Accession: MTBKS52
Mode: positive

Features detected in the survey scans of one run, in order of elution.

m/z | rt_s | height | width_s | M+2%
113.028 | 78 | 1.2e1 | 3 | -
185.947 | 78 | 5.1e0 | 5 | -
322.091 | 79 | 2.8e1 | 3 | -
157.017 | 79 | 2.2e1 | 4 | -
383.088 | 79 | 1.7e1 | 5 | -
124.042 | 79 | 3.2e1 | 4 | -
365.089 | 79 | 2.5e1 | 5 | -
189.044 | 79 | 1.7e1 | 5 | -
148.061 | 80 | 3.0e1 | 4 | -
143.032 | 80 | 2.7e1 | 6 | -
141.024 | 80 | 2.0e1 | 4 | -
175.119 | 80 | 1.1e1 | 4 | -
465.004 | 80 | 8.5e0 | 3 | -
139.026 | 80 | 7.1e0 | 4 | -
128.952 | 81 | 2.4e1 | 9 | -
143.958 | 82 | 1.4e1 | 4 | -
187.022 | 82 | 1.2e1 | 5 | -
163.102 | 82 | 9.5e0 | 5 | -
263.023 | 83 | 1.9e1 | 2 | -
322.086 | 83 | 3.3e1 | 5 | -
314.978 | 83 | 1.6e1 | 5 | -
102.056 | 83 | 8.2e0 | 5 | -
158.962 | 84 | 3.3e1 | 8 | -
191.022 | 84 | 2.1e1 | 7 | -
435.957 | 84 | 1.8e1 | 5 | -
286.972 | 84 | 1.7e1 | 4 | -
130.970 | 84 | 1.7e1 | 8 | -
189.045 | 84 | 1.4e1 | 4 | -
604.066 | 84 | 8.1e0 | 5 | -
417.950 | 84 | 8.1e0 | 6 | -
345.008 | 84 | 5.1e0 | 5 | -
246.991 | 85 | 1.6e1 | 5 | -
469.971 | 85 | 1.4e1 | 4 | -
271.967 | 85 | 1.2e1 | 4 | -
213.963 | 85 | 5.7e0 | 5 | -
152.055 | 85 | 1.8e1 | 4 | -
263.018 | 85 | 1.6e1 | 4 | -
175.030 | 85 | 1.3e1 | 3 | -
134.040 | 85 | 1.2e1 | 9 | -
123.053 | 85 | 1.1e1 | 4 | -
143.968 | 85 | 9.2e0 | 5 | -
104.053 | 86 | 3.8e1 | 5 | -
408.990 | 86 | 8.1e0 | 5 | -
467.000 | 86 | 7.1e0 | 4 | -
465.981 | 86 | 2.5e1 | 10 | -
256.945 | 86 | 7.3e0 | 4 | -
397.031 | 87 | 6.0e0 | 5 | -
381.078 | 87 | 4.1e1 | 8 | -
114.079 | 87 | 7.1e0 | 4 | -
212.952 | 88 | 1.3e1 | 4 | -
147.078 | 88 | 1.2e1 | 5 | -
114.974 | 88 | 9.7e0 | 5 | -
320.143 | 88 | 2.5e1 | 2 | -
349.087 | 88 | 8.1e0 | 3 | -
163.094 | 88 | 7.1e0 | 6 | -
123.009 | 89 | 3.0e1 | 3 | -
443.961 | 89 | 2.9e1 | 2 | -
185.012 | 89 | 2.5e1 | 3 | -
643.161 | 89 | 2.4e1 | 4 | -
674.183 | 89 | 2.2e1 | 3 | -
364.067 | 89 | 1.1e1 | 7 | -
377.992 | 89 | 7.9e0 | 3 | -
147.033 | 90 | 3.1e1 | 4 | -
201.954 | 90 | 2.3e1 | 3 | -
382.002 | 90 | 9.1e0 | 6 | -
230.992 | 90 | 4.1e1 | 2 | -
439.994 | 90 | 3.0e1 | 3 | -
406.143 | 90 | 3.0e1 | 3 | -
287.979 | 90 | 2.5e1 | 4 | -
140.011 | 90 | 1.4e1 | 4 | -
102.057 | 90 | 7.1e0 | 5 | -
158.014 | 90 | 6.1e0 | 4 | -
484.030 | 90 | 6.1e0 | 5 | -
187.112 | 91 | 2.4e1 | 3 | -
147.072 | 91 | 9.1e0 | 5 | -
229.157 | 92 | 4.0e1 | 4 | -
113.029 | 92 | 1.4e1 | 3 | -
102.090 | 92 | 3.0e0 | 5 | -
336.969 | 92 | 4.3e0 | 3 | -
175.108 | 93 | 1.6e1 | 4 | -
365.102 | 93 | 1.2e1 | 5 | -
130.968 | 94 | 2.9e1 | 6 | -
256.127 | 94 | 2.4e1 | 5 | -
163.105 | 94 | 7.1e0 | 5 | -
102.013 | 94 | 3.0e0 | 6 | -
111.969 | 95 | 5.1e0 | 4 | -
106.048 | 95 | 3.0e0 | 5 | -
114.971 | 96 | 1.3e1 | 6 | -
157.012 | 96 | 1.2e1 | 5 | -
117.936 | 96 | 1.0e1 | 2 | -
142.960 | 96 | 5.2e0 | 3 | -
118.949 | 96 | 5.1e0 | 4 | -
215.947 | 97 | 8.8e0 | 4 | -
337.596 | 97 | 7.1e0 | 3 | -
170.082 | 97 | 2.3e1 | 7 | -
143.959 | 97 | 2.2e1 | 11 | -
211.967 | 97 | 1.9e1 | 4 | -
516.089 | 97 | 5.1e0 | 4 | -
144.986 | 98 | 5.1e0 | 3 | -
104.107 | 98 | 1.1e1 | 5 | -
